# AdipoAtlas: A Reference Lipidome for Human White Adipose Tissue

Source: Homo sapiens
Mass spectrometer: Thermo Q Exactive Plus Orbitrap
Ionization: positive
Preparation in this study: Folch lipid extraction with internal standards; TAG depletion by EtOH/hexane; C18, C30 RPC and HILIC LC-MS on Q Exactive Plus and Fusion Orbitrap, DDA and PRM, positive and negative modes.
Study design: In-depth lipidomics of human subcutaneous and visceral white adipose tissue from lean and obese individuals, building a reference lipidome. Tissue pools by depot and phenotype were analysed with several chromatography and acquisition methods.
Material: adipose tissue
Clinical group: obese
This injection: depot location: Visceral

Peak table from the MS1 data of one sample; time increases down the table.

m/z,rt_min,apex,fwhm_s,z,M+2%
218.943,6.45,3.1e5,6,-,-
824.653,6.45,2.6e5,12,-,-
754.574,6.45,2.6e5,11,-,-
1054.592,6.45,2.3e5,4,-,-
765.058,6.45,2.3e5,3,1,-
840.543,6.45,2.0e5,5,-,-
1176.848,6.45,2.0e5,4,2,-
403.772,6.45,2.0e5,6,2,-
783.553,6.45,1.9e5,2,-,-
971.575,6.45,1.8e5,7,-,-
360.958,6.45,1.7e5,9,-,-
889.573,6.46,1.2e6,6,-,-
1179.365,6.46,4.7e5,5,2,-
183.062,6.46,4.0e5,11,-,-
763.544,6.46,3.7e5,5,-,-
828.576,6.46,2.6e5,5,-,-
907.563,6.46,2.2e5,7,-,-
176.983,6.46,1.9e5,9,-,-
185.641,6.46,1.8e5,5,-,-
474.291,6.47,5.3e5,12,2,-
252.045,6.47,5.3e5,7,-,-
904.543,6.47,2.2e5,6,-,-
845.568,6.47,2.1e5,5,-,-
413.279,6.48,6.7e5,8,-,-
1180.874,6.48,4.1e5,6,-,-
854.700,6.48,3.1e5,6,-,-
776.520,6.48,2.9e5,6,1,-
775.577,6.48,1.8e5,6,2,-
888.570,6.49,2.0e6,7,-,-
797.084,6.49,1.1e6,6,2,-
800.616,6.49,1.0e6,7,1,-
762.541,6.49,8.8e5,6,-,-
892.602,6.49,8.5e5,7,1,-
816.648,6.49,7.0e5,7,-,-
799.604,6.49,6.3e5,7,-,-
747.599,6.49,6.1e5,6,-,-
1180.371,6.49,5.9e5,4,1,-
906.560,6.49,5.0e5,5,-,-
337.285,6.49,4.9e5,6,1,-
755.542,6.49,4.9e5,6,-,-
1178.356,6.49,4.6e5,6,2,-
742.539,6.49,3.9e5,6,-,-
805.573,6.49,3.8e5,5,-,-
882.553,6.49,3.7e5,5,1,-
885.573,6.49,3.2e5,5,-,-
196.144,6.49,2.4e5,6,-,-
777.507,6.49,2.4e5,4,1,-
391.772,6.49,2.3e5,5,-,-
774.568,6.49,2.0e5,4,-,-
201.997,6.49,2.0e5,19,-,-
850.086,6.49,2.0e5,6,-,-
876.682,6.49,1.8e5,6,-,-
182.032,6.49,1.8e5,10,-,-
787.574,6.50,1.0e6,4,-,-
789.085,6.50,2.9e5,7,-,-
411.770,6.51,7.0e5,6,2,-
728.559,6.51,3.1e5,7,1,-
815.560,6.51,2.3e5,7,2,-
804.061,6.51,2.2e5,5,-,-
773.055,6.51,1.8e5,5,-,-
412.777,6.51,1.4e6,6,1,-
805.068,6.51,3.6e5,4,-,-
806.076,6.51,3.4e5,4,-,-
784.537,6.51,2.6e5,5,-,-
414.287,6.51,2.1e5,7,-,-
741.561,6.52,1.3e6,10,-,-
775.605,6.52,1.1e6,3,-,-
826.573,6.52,1.1e6,5,1,-
799.101,6.52,6.7e5,4,-,-
730.574,6.52,6.5e5,7,1,-
784.547,6.52,6.3e5,4,-,-
196.648,6.52,5.3e5,6,-,-
884.568,6.52,5.2e5,7,-,-
802.632,6.52,3.7e5,4,1,-
808.543,6.52,3.3e5,3,-,-
792.550,6.52,2.8e5,7,-,-
802.552,6.52,2.7e5,4,2,-
856.715,6.52,2.6e5,7,1,-
196.899,6.52,2.4e5,7,-,-
738.541,6.53,1.4e6,6,1,-
812.603,6.53,7.3e5,5,-,-
793.556,6.53,5.9e5,5,2,-
1187.362,6.53,5.2e5,3,2,-
826.668,6.53,3.9e5,5,1,-
817.650,6.53,3.5e5,9,-,-
773.561,6.53,3.3e5,5,2,-
828.683,6.53,3.1e5,4,1,-
1177.377,6.53,3.1e5,5,-,-
1167.363,6.53,2.5e5,5,-,-
772.555,6.53,2.4e5,4,-,-
855.703,6.53,2.1e5,8,-,-
714.543,6.53,2.0e5,10,-,-
785.085,6.54,1.0e6,5,1,-
791.557,6.54,5.2e5,4,2,-
1186.355,6.54,2.5e5,6,-,-
530.016,6.54,2.4e5,12,-,-
544.692,6.55,4.2e5,7,-,-
801.550,6.55,2.4e5,4,-,-
1163.865,6.56,4.7e5,4,2,-
864.570,6.57,1.2e6,8,1,-
